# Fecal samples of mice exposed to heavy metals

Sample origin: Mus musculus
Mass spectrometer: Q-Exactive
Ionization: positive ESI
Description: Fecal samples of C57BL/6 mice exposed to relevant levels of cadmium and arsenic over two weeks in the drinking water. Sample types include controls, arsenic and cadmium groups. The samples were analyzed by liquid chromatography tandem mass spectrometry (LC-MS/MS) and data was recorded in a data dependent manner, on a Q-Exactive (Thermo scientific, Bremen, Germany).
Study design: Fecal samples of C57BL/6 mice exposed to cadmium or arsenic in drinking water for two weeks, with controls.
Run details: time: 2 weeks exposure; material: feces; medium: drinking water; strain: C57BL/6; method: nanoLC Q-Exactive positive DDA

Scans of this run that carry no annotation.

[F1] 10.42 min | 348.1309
<m_z>132.0447 244.1085 330.1201 331.1237 348.1305</m_z>
<rel_int>107 149 999 30 742</rel_int>

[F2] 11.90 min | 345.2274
<m_z>60.0454 67.0551 69.0708 70.0660 71.0501 72.0817 79.0551 81.0708 86.0972 93.0706 95.0862 97.0656 99.0812 105.0706 107.0862 109.0655 109.1018 115.0759 116.0713 119.0862 121.0652 121.1018 123.0810 127.0758 131.0860 133.1018 135.0809 145.1018 146.0605 147.1173 149.0966 215.9952 255.0665 273.1864 291.1965 328.1557</m_z>
<rel_int>999 390 659 350 476 559 358 811 558 493 605 782 768 384 494 529 397 717 576 463 379 467 398 330 473 401 325 394 416 357 347 443 360 551 678 631</rel_int>

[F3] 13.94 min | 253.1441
<m_z>81.0708 93.0707 95.0863 97.0655 105.0705 107.0862 109.0654 109.1018 111.0812 119.0861 121.0655 121.1017 123.0811 123.1174 125.0601 133.1016 135.0808 139.0758 147.1175 149.0969 153.0918 165.1281 171.1175 175.1124 177.0915 179.1075 189.1281 189.1643 193.1230 195.1024 207.1382 217.1233 217.1582 235.1338 235.1699 253.1419</m_z>
<rel_int>377 352 627 389 266 554 331 493 280 355 248 434 547 286 255 424 339 286 562 237 245 370 259 552 325 341 527 375 646 406 279 654 310 631 734 999</rel_int>

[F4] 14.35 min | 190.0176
<m_z>55.0187 130.0653 172.0759</m_z>
<rel_int>46 999 214</rel_int>

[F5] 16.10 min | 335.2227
<m_z>69.0708 81.0707 93.0707 95.0863 97.0655 105.0705 107.0862 109.0656 109.1017 119.0861 121.1019 123.0812 123.1176 131.0861 133.1015 135.1172 137.0965 145.1019 147.1179 149.0239 149.0968 151.1121 159.1172 161.0964 165.0916 171.1177 173.1328 179.1072 271.2067 289.1809 289.2151 299.1650 299.2014 317.1746 317.2113 335.2260</m_z>
<rel_int>363 685 659 999 400 418 675 843 893 524 744 640 449 413 771 476 523 381 523 696 442 547 405 543 397 371 472 431 585 390 422 381 965 392 976 799</rel_int>

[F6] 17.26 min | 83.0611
<m_z>53.0396 55.0552 78.0286</m_z>
<rel_int>23 999 24</rel_int>

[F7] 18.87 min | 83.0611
<m_z>51.9280 53.0393 55.0553 68.8869 83.0609</m_z>
<rel_int>36 38 999 44 320</rel_int>

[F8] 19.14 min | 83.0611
<m_z>55.0553 58.8884 61.9142 83.0612</m_z>
<rel_int>999 63 60 483</rel_int>

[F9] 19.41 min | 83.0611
<m_z>55.0552 59.0504 63.0741 83.0610</m_z>
<rel_int>999 76 67 335</rel_int>

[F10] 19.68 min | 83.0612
<m_z>55.0553 62.4782 66.6821 72.4316 83.0612</m_z>
<rel_int>999 59 58 68 300</rel_int>
